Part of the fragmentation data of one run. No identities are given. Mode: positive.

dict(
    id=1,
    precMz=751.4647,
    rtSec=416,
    ms2={751.4628: 10000, 749.4980: 4282, 309.2791: 3191, 748.9836: 1387, 310.2807: 800, 748.4525: 663, 133.0850: 516, 177.1096: 316, 307.2665: 287, 189.1098: 249, 740.4711: 236, 741.4738: 236, 311.2899: 233, 89.0614: 223}
)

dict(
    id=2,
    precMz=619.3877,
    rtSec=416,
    ms2={619.3865: 10000, 309.2792: 4197, 540.0050: 2839, 558.0158: 1328, 283.2637: 1273, 617.4136: 1243, 475.9953: 1047, 477.9879: 1042, 393.9720: 1027, 455.9866: 976, 289.9446: 974, 310.2802: 923, 245.9365: 912, 133.0859: 837, 413.9782: 786, 331.9532: 657, 247.9321: 654, 287.9443: 654, 89.0587: 649, 177.1110: 649, 269.9367: 649, 415.9776: 593, 311.9482: 502, 329.9575: 482, 351.9569: 479, 616.3749: 461, 608.8951: 439, 243.9394: 418}
)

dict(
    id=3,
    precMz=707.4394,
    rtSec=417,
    ms2={707.4382: 10000, 309.2782: 3647, 705.4688: 1624, 310.2798: 1041, 704.4296: 845, 133.0868: 798, 704.9465: 737, 89.0598: 584, 696.9459: 415, 177.1110: 314, 199.1291: 242, 696.4385: 238, 311.2849: 187, 674.9348: 181, 283.2606: 179, 101.0593: 159, 189.1096: 151, 674.4418: 147}
)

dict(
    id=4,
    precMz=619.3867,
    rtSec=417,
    ms2={619.3837: 10000, 309.2786: 3738, 540.0028: 2578, 133.0850: 1155, 393.9711: 1123, 310.2835: 1118, 331.9543: 1074, 617.4207: 981, 477.9869: 947, 558.0134: 929, 616.8752: 899, 89.0603: 864, 455.9855: 859, 245.9367: 837, 475.9926: 822, 283.2652: 792, 413.9729: 757, 229.9196: 645, 617.3728: 632, 287.9464: 620, 246.9229: 555, 269.9340: 551, 247.9318: 543, 290.9277: 538, 288.9312: 533, 289.9450: 528, 616.3755: 473, 351.9615: 458}
)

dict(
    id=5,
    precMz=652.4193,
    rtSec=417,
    ms2={309.2792: 10000, 650.4020: 6675, 310.2836: 2739, 652.4235: 2206, 650.9063: 1744, 89.0582: 1521, 177.1127: 1409, 649.4037: 1231, 133.0860: 1185, 649.4626: 922, 283.2629: 915, 184.0718: 678, 307.2696: 533, 437.2270: 514, 537.2873: 468, 649.8776: 468, 525.2927: 448, 625.3267: 435, 305.2526: 421, 221.1383: 402}
)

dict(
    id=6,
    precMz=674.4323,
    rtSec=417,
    ms2={309.2771: 10000, 672.4177: 2576, 310.2811: 2026, 672.9165: 1993, 674.4361: 1703, 177.1098: 1049, 89.0586: 972, 671.4015: 775, 311.2836: 742, 133.0871: 593, 671.4410: 587, 625.3420: 544, 672.5444: 527, 569.3005: 522, 671.9186: 516, 670.9088: 500, 493.2585: 445, 265.2462: 439}
)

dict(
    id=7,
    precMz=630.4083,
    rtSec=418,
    ms2={309.2797: 10000, 628.3896: 4165, 133.0854: 1810, 310.2819: 1788, 89.0598: 1616, 628.8902: 1577, 630.4150: 1355, 283.2621: 966, 627.3799: 672, 177.1135: 616, 627.8774: 605, 628.5028: 555, 611.4724: 505, 95.0862: 489, 537.2870: 478, 581.3162: 450, 625.3390: 450, 439.3499: 428}
)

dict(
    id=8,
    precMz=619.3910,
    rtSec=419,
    ms2={619.3851: 10000, 309.2785: 4812, 133.0850: 1329, 310.2808: 1278, 540.0077: 927, 616.3735: 828, 89.0603: 767, 617.4120: 733, 616.8773: 671, 177.1115: 654, 608.3960: 580, 558.0153: 420, 265.2567: 369, 289.9421: 337, 393.9716: 323, 245.9376: 300, 608.8943: 298, 246.9207: 297, 331.9500: 277, 247.9353: 259, 283.2637: 244, 351.9616: 211, 475.9940: 211, 455.9894: 209, 265.1618: 201, 477.9891: 196, 274.9323: 193}
)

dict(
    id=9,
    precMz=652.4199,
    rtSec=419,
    ms2={309.2794: 10000, 310.2820: 1963, 652.4218: 1172, 89.0610: 1010, 133.0843: 977, 650.4026: 744, 649.8910: 734, 649.4220: 571, 177.1129: 541, 650.9029: 498, 184.0698: 435, 648.9000: 435}
)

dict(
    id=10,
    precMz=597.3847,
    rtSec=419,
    ms2={309.2787: 10000, 133.0867: 3259, 310.2828: 2522, 89.0597: 2104, 594.8655: 1529, 594.3637: 1410, 177.1105: 1375, 595.3904: 746, 221.1385: 687, 265.2535: 680, 283.2665: 565, 311.2859: 431, 121.1008: 421, 189.1151: 421}
)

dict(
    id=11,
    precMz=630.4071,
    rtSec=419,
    ms2={309.2792: 10000, 310.2825: 3047, 628.3893: 1377, 133.0872: 1304, 89.0603: 1233, 628.8917: 970, 630.4100: 753, 626.8729: 688, 177.1111: 660, 311.2872: 631, 628.5045: 532, 627.3766: 497, 627.4092: 497, 627.8844: 471, 265.2508: 458, 581.3124: 439, 283.2609: 432, 437.2367: 407}
)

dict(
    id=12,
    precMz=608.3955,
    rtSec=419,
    ms2={309.2785: 10000, 606.3803: 2644, 310.2838: 2488, 133.0847: 1412, 606.8766: 1328, 89.0599: 889, 605.3729: 620, 437.2385: 594, 265.2506: 578, 283.2676: 544, 135.1139: 502, 247.1330: 485, 95.0851: 460, 353.3120: 409}
)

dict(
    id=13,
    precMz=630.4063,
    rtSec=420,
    ms2={309.2791: 10000, 310.2832: 1901, 133.0849: 1185, 628.3865: 1006, 177.1114: 966, 630.4084: 838, 89.0600: 776, 628.8953: 750, 627.3687: 614, 627.8859: 432, 525.2852: 406}
)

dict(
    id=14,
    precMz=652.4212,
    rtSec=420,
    ms2={309.2792: 10000, 310.2804: 2661, 652.4197: 1754, 89.0598: 1294, 133.0841: 947, 649.3909: 719, 177.1126: 684, 311.2875: 618, 650.3999: 595, 650.4363: 591, 184.0729: 533, 437.2327: 502, 525.2888: 437}
)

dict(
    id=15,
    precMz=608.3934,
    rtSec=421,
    ms2={309.2782: 10000, 310.2808: 2551, 89.0602: 1307, 608.3918: 724, 606.3746: 675, 265.2537: 663, 133.0854: 660}
)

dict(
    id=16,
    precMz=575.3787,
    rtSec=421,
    ms2={309.2799: 10000, 133.0848: 2285, 89.0594: 2143, 310.2809: 2092, 177.1111: 1810, 572.3483: 1015, 572.8527: 850, 573.3947: 693, 265.2495: 661, 221.1386: 498}
)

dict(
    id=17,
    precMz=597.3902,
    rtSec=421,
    ms2={309.2785: 10000, 133.0853: 2073, 310.2826: 1855, 89.0598: 1488, 594.3597: 1435, 594.8683: 1198, 177.1114: 1018, 221.1386: 589, 311.2832: 417, 595.3759: 415}
)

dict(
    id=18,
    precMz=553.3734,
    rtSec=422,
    ms2={309.2795: 10000, 133.0866: 2585, 310.2822: 2074, 177.1120: 1586, 89.0599: 1550, 550.8392: 1234, 550.3344: 1118, 265.2522: 612, 551.3326: 536}
)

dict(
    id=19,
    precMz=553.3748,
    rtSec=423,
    ms2={309.2779: 10000, 310.2824: 2757, 133.0849: 1836, 89.0599: 1546, 177.1121: 1476, 550.8396: 1442, 550.3376: 1287, 265.2552: 680, 551.3426: 617, 221.1376: 411}
)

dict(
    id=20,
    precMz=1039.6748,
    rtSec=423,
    ms2={1039.6750: 10000, 1035.7227: 216, 309.2805: 174, 411.3603: 92, 1036.7389: 82, 310.2814: 72, 757.4252: 65}
)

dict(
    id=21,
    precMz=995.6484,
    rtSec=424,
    ms2={995.6475: 10000, 991.6951: 262, 309.2798: 139, 713.3955: 118, 993.6287: 102, 992.6951: 85, 310.2800: 83, 411.3618: 54, 89.0609: 50, 311.2819: 50}
)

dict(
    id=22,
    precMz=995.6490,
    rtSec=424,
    ms2={995.6483: 10000, 991.6965: 261, 309.2804: 159, 713.3994: 111, 992.6951: 110, 993.6199: 86, 310.2824: 61, 991.6129: 57, 89.0591: 51, 785.4156: 51}
)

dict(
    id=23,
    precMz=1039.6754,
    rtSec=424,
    ms2={1039.6746: 10000, 1035.7266: 190, 309.2779: 132, 757.4191: 119, 310.2825: 101, 1036.7250: 94, 1037.6547: 67, 133.0856: 65}
)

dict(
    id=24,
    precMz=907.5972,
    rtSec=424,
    ms2={907.5964: 10000, 283.2631: 225, 625.3377: 204, 903.6357: 190, 905.5747: 185, 310.2841: 176, 309.2762: 171, 904.6080: 90, 904.5507: 63}
)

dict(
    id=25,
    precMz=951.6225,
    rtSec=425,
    ms2={951.6227: 10000, 947.6643: 195, 949.6013: 103, 309.2778: 98, 669.3681: 98, 948.6738: 94, 310.2812: 55}
)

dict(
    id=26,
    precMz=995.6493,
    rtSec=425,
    ms2={995.6490: 10000, 991.7008: 192, 310.2821: 164, 309.2807: 121, 713.3950: 117, 993.6437: 76, 992.6922: 67, 133.0865: 66}
)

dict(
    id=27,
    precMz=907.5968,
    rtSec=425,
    ms2={907.5960: 10000, 905.5862: 186, 625.3483: 158, 903.6431: 112, 309.2772: 107, 283.2679: 81, 903.5905: 71, 310.2865: 66, 904.5609: 62, 626.3469: 53}
)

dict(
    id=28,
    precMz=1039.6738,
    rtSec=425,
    ms2={1039.6761: 10000, 309.2768: 221, 1035.7131: 182, 133.0865: 85, 1037.6584: 82, 1036.7268: 76, 757.4189: 68, 411.3627: 66, 310.2794: 62}
)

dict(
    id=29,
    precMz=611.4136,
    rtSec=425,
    ms2={611.4131: 10000, 309.2783: 3135, 310.2838: 978, 265.2533: 433, 89.0594: 377, 609.3870: 314, 133.0874: 303, 608.3899: 248, 177.1087: 242, 308.2661: 181, 221.1415: 174, 586.3829: 148, 239.1399: 144, 581.3171: 126}
)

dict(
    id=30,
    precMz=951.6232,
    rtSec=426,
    ms2={951.6224: 10000, 309.2783: 160, 947.6698: 158, 669.3723: 137, 310.2855: 101, 948.6791: 86, 947.5971: 77, 949.6120: 60}
)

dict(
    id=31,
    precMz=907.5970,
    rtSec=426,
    ms2={907.5962: 10000, 309.2761: 154, 905.5836: 145, 625.3415: 139, 310.2848: 114, 903.6356: 87, 904.6246: 83, 904.5843: 53}
)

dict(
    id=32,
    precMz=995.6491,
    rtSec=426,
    ms2={995.6485: 10000, 309.2792: 153, 991.6912: 150, 713.3917: 95, 993.6273: 88, 310.2795: 87, 992.6912: 59}
)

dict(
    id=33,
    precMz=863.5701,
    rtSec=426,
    ms2={863.5698: 10000, 309.2803: 166, 861.5500: 151, 581.3119: 138, 859.6182: 113, 283.2625: 94, 653.3352: 82, 860.6211: 63, 860.5740: 61, 310.2803: 58, 133.0893: 56}
)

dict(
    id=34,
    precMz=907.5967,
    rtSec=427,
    ms2={907.5962: 10000, 903.6439: 161, 310.2810: 138, 309.2772: 129, 625.3472: 91, 904.6437: 77, 905.5811: 76, 905.6487: 65}
)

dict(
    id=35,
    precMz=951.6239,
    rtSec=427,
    ms2={951.6218: 10000, 309.2826: 208, 669.3700: 158, 947.6658: 124, 949.6169: 94, 133.0861: 58, 948.6952: 54}
)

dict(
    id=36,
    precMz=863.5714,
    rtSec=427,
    ms2={863.5702: 10000, 861.5427: 138, 581.3133: 138, 309.2823: 114, 860.6104: 91, 310.2824: 90, 860.5309: 59, 283.2617: 52, 859.5845: 52}
)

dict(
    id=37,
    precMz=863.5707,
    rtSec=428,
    ms2={863.5701: 10000, 309.2799: 170, 581.3122: 145, 861.5439: 128, 859.6200: 80, 860.5369: 62, 859.5225: 56, 842.5887: 52}
)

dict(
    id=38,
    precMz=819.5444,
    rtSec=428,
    ms2={819.5441: 10000, 817.5246: 155, 537.2834: 142, 816.5818: 114, 309.2798: 103, 815.5699: 90, 816.5049: 76, 283.2612: 64, 310.2853: 62, 818.0114: 59, 184.0768: 58, 815.5054: 55, 133.0875: 51, 528.3182: 50}
)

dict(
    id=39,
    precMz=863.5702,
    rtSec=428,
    ms2={863.5706: 10000, 861.5560: 127, 859.6154: 107, 309.2796: 105, 860.6184: 97, 581.3118: 65, 310.2815: 55}
)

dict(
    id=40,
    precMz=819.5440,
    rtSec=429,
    ms2={819.5444: 10000, 817.5280: 162, 309.2764: 154, 816.4982: 118, 818.0140: 111, 537.2872: 108, 815.5776: 100, 816.9933: 67, 89.0597: 59, 538.2966: 58, 310.2704: 57, 184.0759: 55}
)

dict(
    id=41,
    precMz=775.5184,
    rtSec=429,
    ms2={775.5180: 10000, 309.2802: 187, 773.4763: 159, 772.4734: 158, 310.2767: 135, 772.9597: 125, 773.9902: 118, 771.5085: 100, 133.0853: 98, 199.1329: 87, 772.5289: 85, 321.2451: 73, 177.1138: 66, 307.2695: 63, 184.0750: 59, 493.2642: 58, 773.5549: 51}
)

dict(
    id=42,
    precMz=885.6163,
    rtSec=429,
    ms2={309.2781: 10000, 885.6136: 4668, 133.0850: 2413, 310.2832: 2220, 89.0596: 1237, 177.1112: 955, 883.5829: 830, 882.5853: 610, 881.5902: 528, 233.1375: 443}
)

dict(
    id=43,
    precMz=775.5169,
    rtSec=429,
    ms2={775.5166: 10000, 773.4908: 166, 772.4756: 127, 309.2769: 118, 310.2877: 117, 773.9714: 114, 493.2628: 107, 771.5074: 107, 772.9811: 83, 89.0606: 72, 307.2564: 71, 133.0932: 59, 283.2714: 58, 199.1247: 51}
)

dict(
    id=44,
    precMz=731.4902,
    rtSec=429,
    ms2={731.4918: 10000, 729.4586: 348, 728.9401: 309, 729.9557: 235, 283.2632: 225, 729.5021: 197, 309.2796: 182, 728.4474: 138, 310.2875: 136, 271.1517: 133, 521.2561: 113, 184.0711: 107, 283.1511: 95, 727.9189: 92, 583.3012: 79, 727.4454: 74, 133.0831: 72, 215.1304: 71, 728.5277: 71, 134.0838: 69, 171.1382: 64, 449.2379: 64, 421.3240: 62, 668.9210: 62, 722.3981: 62, 160.1238: 61, 712.4454: 61, 177.0950: 59}
)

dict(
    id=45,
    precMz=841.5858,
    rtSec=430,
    ms2={309.2796: 10000, 841.5893: 4302, 310.2803: 1754, 839.5624: 1091, 133.0850: 1049, 89.0597: 797, 837.5499: 766, 839.5176: 728, 189.1129: 701, 838.5338: 682, 177.1092: 613, 221.1361: 551, 215.1323: 437, 277.1664: 417}
)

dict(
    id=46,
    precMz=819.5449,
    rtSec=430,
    ms2={819.5443: 10000, 817.5266: 131, 309.2776: 92, 816.4979: 91, 420.3154: 80, 815.5872: 78, 537.2871: 76, 817.0077: 68, 815.5115: 64, 310.2834: 62, 817.5908: 60, 818.0240: 58}
)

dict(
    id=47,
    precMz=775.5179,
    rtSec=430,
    ms2={775.5177: 10000, 309.2799: 182, 772.4692: 137, 772.9689: 121, 310.2798: 119, 773.4855: 113, 493.2605: 110, 773.4626: 103, 773.9852: 86, 133.0823: 63, 771.5577: 63, 307.2646: 60, 283.2620: 59, 771.4592: 57}
)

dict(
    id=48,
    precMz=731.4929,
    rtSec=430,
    ms2={731.4912: 10000, 729.9412: 215, 729.4545: 207, 728.4514: 184, 133.0846: 131, 309.2826: 131, 728.9444: 126, 310.2794: 120, 307.2643: 102, 449.2333: 90, 468.3819: 80, 199.1310: 76, 89.0619: 75, 727.7618: 75, 215.1279: 68, 200.1473: 65, 728.1376: 55, 727.4575: 54, 177.1147: 50, 283.2463: 50, 321.2381: 50}
)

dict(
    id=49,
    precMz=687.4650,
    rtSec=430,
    ms2={687.4657: 10000, 685.4256: 501, 309.2795: 431, 685.9207: 310, 684.4304: 235, 307.2619: 201, 685.5032: 185, 283.2668: 176, 89.0608: 132, 684.9305: 132, 629.3562: 112, 284.2701: 103, 683.9416: 102, 309.2332: 94, 405.2095: 93, 308.2699: 87, 137.0583: 82, 641.4791: 82, 536.8502: 75, 524.3600: 73, 683.8955: 73, 659.3922: 71, 95.0826: 70, 201.1510: 70, 253.1425: 70, 269.1359: 68, 245.1489: 66, 252.1927: 66}
)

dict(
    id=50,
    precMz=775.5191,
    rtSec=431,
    ms2={775.5181: 10000, 773.4786: 188, 773.9768: 146, 309.2777: 145, 772.4819: 110, 772.9722: 97, 310.2863: 86, 771.5219: 81, 771.4791: 71, 199.1357: 64, 493.2545: 52}
)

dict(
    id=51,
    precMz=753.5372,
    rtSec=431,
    ms2={309.2797: 10000, 751.5170: 3352, 310.2823: 3264, 753.5367: 2917, 750.4551: 1975, 750.9543: 1409, 133.0849: 1324, 751.4570: 1182, 750.5455: 770, 307.2701: 698, 749.9546: 567, 749.4973: 543, 89.0605: 525, 215.1263: 442, 751.9440: 435, 283.2574: 430, 199.1350: 412}
)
